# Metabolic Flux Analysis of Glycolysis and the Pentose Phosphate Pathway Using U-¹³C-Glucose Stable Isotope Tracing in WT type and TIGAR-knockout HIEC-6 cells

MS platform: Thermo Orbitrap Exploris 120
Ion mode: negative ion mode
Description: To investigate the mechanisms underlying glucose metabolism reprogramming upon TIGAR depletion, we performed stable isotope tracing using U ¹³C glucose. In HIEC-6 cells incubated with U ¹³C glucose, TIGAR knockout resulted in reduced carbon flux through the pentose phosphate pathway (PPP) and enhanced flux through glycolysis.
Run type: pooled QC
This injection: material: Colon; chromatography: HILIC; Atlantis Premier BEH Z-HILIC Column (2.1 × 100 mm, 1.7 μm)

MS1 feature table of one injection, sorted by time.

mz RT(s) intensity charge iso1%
398.982 240 9.2e5 - -
574.993 241 1.0e6 - -
316.979 241 9.2e5 - -
472.036 241 1.1e6 - -
774.996 242 9.8e5 - -
455.013 242 1.1e6 - -
937.000 242 9.8e5 - -
527.991 242 7.5e5 - -
79.672 242 5.9e5 - -
88.672 242 1.0e6 - -
158.260 242 7.7e5 - -
470.010 243 1.0e6 - -
879.546 243 9.9e5 - -
137.759 243 7.6e5 - -
783.025 243 8.9e5 - -
96.757 243 8.6e5 - -
70.560 243 6.3e5 - -
76.256 244 9.2e5 - -
306.015 244 1.0e6 - -
973.528 244 9.0e5 - -
797.091 244 1.1e6 - -
470.055 245 9.2e5 - -
223.034 246 1.1e6 - -
116.928 247 1.1e6 - -
161.022 248 8.8e5 - -
480.000 249 9.5e5 - -
716.000 249 8.8e5 - -
822.006 250 9.8e5 - -
973.529 250 7.6e5 - -
591.024 250 7.1e5 - -
117.258 250 5.1e5 - -
127.001 251 9.9e5 - -
891.024 251 9.9e5 - -
141.026 252 1.1e6 - -
986.012 252 9.9e5 - -
142.024 252 7.3e5 - -
84.991 252 6.4e5 - -
1014.531 252 6.2e5 - -
161.022 252 5.0e5 - -
141.060 252 4.2e5 - -
427.019 253 9.5e5 - -
657.999 253 7.1e5 - -
118.970 253 4.4e5 - -
904.009 253 1.0e6 - -
727.993 253 7.6e5 - -
142.016 253 4.5e5 - -
932.528 254 4.5e5 - -
492.990 254 1.1e6 - -
345.016 254 1.0e6 - -
862.004 254 8.5e5 - -
272.019 254 7.8e5 - -
846.039 254 6.9e5 - -
944.509 254 6.0e5 - -
328.985 254 5.4e5 - -
140.999 254 4.0e5 - -
249.053 254 3.6e5 - -
99.006 254 4.1e5 - -
809.997 254 3.9e5 - -
1026.010 255 9.6e5 - -
915.487 255 4.7e5 - -
726.994 255 3.8e5 - -
646.990 255 3.5e5 - -
987.015 255 2.6e5 - -
410.987 255 1.1e6 - -
316.979 255 5.1e5 - -
263.012 255 4.7e5 - -
319.095 255 2.4e5 - -
697.996 255 2.1e5 - -
731.012 256 9.3e5 - -
398.982 256 6.6e5 - -
644.991 256 4.1e5 - -
403.000 256 3.3e5 - -
528.984 256 2.5e5 - -
365.063 256 1.7e5 - -
649.010 256 1.1e6 - -
944.007 256 1.0e6 - -
567.006 256 9.5e5 - -
645.989 256 8.9e5 - -
562.988 256 5.7e5 - -
485.003 256 4.8e5 - -
823.008 256 2.9e5 - -
142.017 256 2.7e5 - -
780.502 256 2.4e5 - -
235.981 256 2.1e5 - -
641.090 256 2.1e5 - -
73.000 256 1.6e5 - -
1008.970 257 6.9e5 - -
750.980 257 6.2e5 - -
821.503 257 4.1e5 - -
480.001 257 3.0e5 - -
335.148 257 2.2e5 - -
956.490 257 2.3e5 - -
141.036 257 1.5e5 - -
832.984 257 6.1e5 - -
996.990 257 5.3e5 2 66
96.020 257 3.4e5 - -
144.032 257 2.7e5 - -
463.013 257 2.5e5 - -
136.026 257 2.0e5 - -
82.112 257 1.2e5 - -
873.984 258 6.8e5 2 55
833.484 258 3.0e5 - -
967.969 258 2.8e5 2 60
751.480 258 2.5e5 - -
191.984 258 5.7e5 - -
955.987 258 3.9e5 - -
505.115 258 2.5e5 - -
778.992 258 2.3e5 - -
927.467 258 1.9e5 - -
554.008 258 1.5e5 - -
283.028 258 1.4e5 - -
236.971 259 9.9e5 - -
914.985 259 4.3e5 - -
739.064 259 2.0e5 - -
307.998 259 1.8e5 - -
878.962 259 1.4e5 - -
791.982 259 5.8e5 2 65
926.966 259 5.3e5 1 32
238.969 259 2.6e5 - -
895.018 259 2.5e5 - -
732.016 259 2.2e5 - -
569.007 259 1.7e5 - -
844.964 260 4.5e5 - -
236.977 260 3.0e5 - -
209.004 260 2.2e5 - -
673.027 260 1.2e5 - -
803.962 260 3.2e5 - -
979.950 260 3.1e5 - -
305.041 260 2.6e5 - -
762.960 260 2.3e5 - -
938.947 260 1.8e5 - -
902.066 260 3.1e5 - -
856.944 260 1.4e5 - -
984.070 260 1.3e5 - -
318.974 260 1.3e5 - -
738.060 261 6.5e5 - -
568.010 261 1.7e5 - -
845.464 261 1.5e5 - -
492.051 261 9.9e5 1 14
656.057 261 8.4e5 1 18
574.054 261 8.2e5 - -
820.063 261 4.6e5 - -
328.045 261 4.5e5 - -
885.965 261 3.0e5 - -
343.125 261 2.3e5 - -
192.051 261 2.0e5 - -
836.976 261 1.6e5 - -
997.966 261 1.2e5 - -
410.048 262 8.1e5 1 12
89.024 262 5.3e5 - -
714.955 262 1.4e5 - -
915.960 262 1.7e5 - -
668.979 262 1.4e5 - -
305.079 263 8.0e5 - -
249.016 263 5.9e5 - -
233.078 263 2.2e5 - -
351.066 263 2.2e5 - -
225.994 263 1.7e5 - -
950.927 263 1.3e5 - -
93.021 263 1.1e6 - -
116.929 263 1.1e6 - -
143.991 263 4.9e5 - -
100.040 263 3.1e5 - -
833.955 263 2.1e5 - -
721.960 263 1.3e5 - -
84.991 264 4.0e5 - -
160.038 264 3.9e5 - -
145.027 264 3.7e5 - -
96.020 264 3.3e5 - -
161.022 264 3.2e5 - -
80.002 264 3.1e5 - -
135.042 264 3.1e5 - -
144.032 264 2.7e5 - -
118.016 264 2.6e5 - -
133.027 264 2.4e5 - -
119.024 264 2.3e5 - -
146.035 264 2.3e5 - -
117.021 264 2.0e5 - -
804.464 264 1.4e5 - -
136.026 264 1.3e5 - -
109.016 264 1.2e5 - -
112.015 264 1.2e5 - -
119.017 264 1.1e6 1 12
74.025 264 8.6e5 - -
208.119 264 2.8e5 - -
190.986 264 2.2e5 - -
85.029 264 1.8e5 - -
113.024 264 1.4e5 - -
101.024 264 1.2e5 - -
290.088 264 6.4e5 1 20
614.986 264 1.8e5 - -
751.953 265 1.7e5 - -
668.951 265 1.2e5 - -
696.989 265 2.3e5 - -
141.011 265 2.0e5 - -
798.458 265 1.2e5 - -
119.017 267 8.1e5 - -
648.046 267 4.4e5 - -
672.008 267 3.9e5 - -
754.010 267 3.2e5 - -
590.004 267 2.2e5 - -
730.049 267 2.1e5 - -
496.994 267 1.6e5 - -
836.013 267 1.6e5 - -
495.996 267 1.4e5 - -
320.034 268 9.0e5 - -
178.984 268 7.6e5 - -
402.037 268 7.5e5 1 11
223.028 268 6.5e5 - -
159.002 268 6.4e5 - -
484.040 268 5.7e5 1 16
566.043 268 5.1e5 1 15
261.053 268 4.4e5 - -
146.966 268 4.4e5 - -
238.031 268 4.3e5 - -
581.054 268 4.2e5 - -
663.057 268 3.5e5 - -
687.018 268 2.9e5 - -
769.020 268 2.2e5 - -
173.957 268 2.2e5 - -
302.065 268 2.2e5 - -
605.016 268 1.8e5 - -
131.983 268 1.7e5 - -
197.994 268 1.7e5 - -
166.984 268 1.7e5 - -
745.060 268 1.6e5 - -
181.072 268 1.5e5 - -
524.033 268 1.4e5 - -
511.007 268 1.3e5 - -
851.025 268 1.2e5 - -
198.991 268 1.2e5 - -
215.065 268 1.1e6 - -
203.028 268 9.7e5 - -
195.906 268 4.4e5 - -
417.048 268 4.1e5 - -
232.925 268 4.1e5 - -
335.045 268 3.8e5 - -
250.984 268 3.7e5 - -
341.109 268 3.7e5 - -
83.025 268 3.6e5 - -
259.091 268 3.6e5 - -
499.051 268 3.5e5 - -
272.883 268 3.5e5 - -
236.953 268 3.2e5 - -
298.129 268 2.7e5 - -
190.963 268 2.5e5 - -
265.995 268 2.5e5 - -
256.961 268 2.3e5 - -
249.987 268 2.2e5 - -
314.930 268 2.1e5 - -
156.944 268 2.1e5 - -
784.031 268 2.1e5 - -
208.974 268 1.7e5 - -
404.104 268 1.7e5 - -
176.895 268 1.5e5 - -
82.954 268 1.3e5 - -
257.075 269 4.8e5 - -
189.965 269 2.8e5 - -
112.986 269 2.3e5 - -
170.043 269 2.1e5 - -
256.091 269 1.7e5 - -
191.961 269 1.2e5 - -
253.086 269 1.0e6 - -
332.090 269 6.7e5 - -
488.085 269 3.2e5 - -
134.047 269 3.1e5 - -
303.081 269 2.5e5 - -
406.082 269 2.3e5 - -
212.029 269 1.7e5 - -
495.056 269 1.5e5 - -
71.014 269 1.3e5 - -
135.043 269 3.8e5 - -
80.002 269 3.5e5 - -
96.020 269 3.2e5 - -
417.098 269 3.1e5 - -
146.035 269 2.9e5 - -
161.022 269 2.9e5 - -
258.987 269 2.3e5 - -
492.130 269 1.8e5 - -
78.278 269 1.7e5 - -
136.026 269 1.6e5 - -
125.036 270 6.1e5 - -
813.222 270 4.4e5 - -
84.991 270 4.2e5 - -
295.102 270 3.1e5 - -
585.149 270 3.1e5 - -
503.146 270 2.8e5 - -
981.271 270 2.2e5 - -
98.025 270 2.2e5 - -
106.981 270 1.9e5 - -
753.199 270 1.9e5 - -
72.009 270 1.5e5 - -
607.025 270 1.2e5 - -
731.218 270 1.1e6 1 22
115.921 270 9.5e5 - -
645.170 270 8.5e5 1 27
899.269 270 6.8e5 1 41
985.317 270 6.8e5 - -
348.048 270 5.1e5 - -
85.004 270 5.0e5 - -
99.056 270 3.5e5 - -
99.950 270 3.5e5 - -
671.196 270 3.3e5 - -
73.029 270 2.8e5 - -
330.024 270 2.5e5 - -
101.934 270 2.2e5 - -
539.122 270 2.2e5 - -
205.017 270 2.2e5 - -
349.046 270 2.1e5 - -
86.025 270 1.4e5 - -
84.045 271 1.1e6 - -
201.071 271 1.1e6 - -
243.976 271 9.6e5 - -
182.987 271 9.0e5 - -
244.974 271 8.6e5 - -
347.051 271 6.2e5 - -
494.118 271 4.9e5 1 47
262.000 271 4.5e5 - -
493.119 271 4.5e5 - -
82.030 271 4.0e5 - -
245.971 271 3.7e5 - -
335.095 271 3.7e5 - -
329.087 271 2.9e5 - -
281.249 271 2.0e5 - -
107.025 271 1.7e5 - -
707.173 271 1.7e5 - -
78.279 271 1.6e5 - -
237.091 271 3.7e5 - -
667.152 271 2.2e5 - -
814.224 271 1.8e5 - -
265.148 271 1.2e5 - -
477.119 272 7.3e5 1 17
228.068 272 4.6e5 - -
727.173 272 3.8e5 1 42
98.949 272 3.4e5 - -
895.224 272 2.2e5 - -
261.003 272 2.1e5 - -
203.020 272 6.4e5 - -
559.122 272 5.4e5 1 22
322.113 272 4.4e5 - -
499.101 272 3.8e5 - -
641.125 272 3.7e5 1 42
809.176 272 2.8e5 - -
663.106 272 2.0e5 - -
357.077 272 1.6e5 - -
150.017 272 1.2e5 - -
391.071 273 5.0e5 - -
309.068 273 4.8e5 - -
249.047 273 4.6e5 - -
473.074 273 4.4e5 - -
331.050 273 4.1e5 - -
114.934 273 3.4e5 - -
723.128 273 2.7e5 - -
581.103 273 2.7e5 - -
833.137 273 1.7e5 - -
232.044 273 1.3e5 - -
413.053 273 6.4e5 - -
495.056 273 4.0e5 - -
555.077 273 3.9e5 - -
637.080 273 2.4e5 - -
306.026 273 1.8e5 - -
659.062 273 1.7e5 - -
829.092 273 1.5e5 - -
508.010 273 1.5e5 - -
805.130 273 1.5e5 - -
469.029 273 6.2e5 1 16
196.994 273 3.3e5 - -
577.059 273 2.7e5 1 22
719.083 273 2.0e5 - -
683.023 273 1.3e5 - -
387.026 274 1.1e6 1 14
154.947 274 9.9e5 - -
195.906 274 7.6e5 1 9
272.883 274 7.2e5 - -
236.953 274 6.9e5 - -
114.934 274 5.4e5 - -
551.032 274 5.0e5 1 18
481.983 274 3.9e5 1 25
176.895 274 3.8e5 - -
192.911 274 3.4e5 - -
314.930 274 3.3e5 - -
633.035 274 3.2e5 1 21
118.927 274 2.9e5 - -
196.903 274 2.8e5 - -
146.966 274 2.7e5 - -
656.996 274 2.6e5 - -
743.044 274 2.0e5 - -
238.913 274 1.9e5 - -
738.999 274 1.9e5 - -
492.990 274 1.5e5 - -
563.986 274 1.5e5 - -
273.883 274 1.4e5 - -
270.135 274 1.4e5 - -
316.979 274 1.4e5 - -
143.992 274 1.3e5 - -
172.958 274 6.5e5 - -
574.993 274 3.0e5 - -
142.925 274 2.5e5 - -
135.042 274 2.5e5 - -
480.985 274 2.2e5 - -
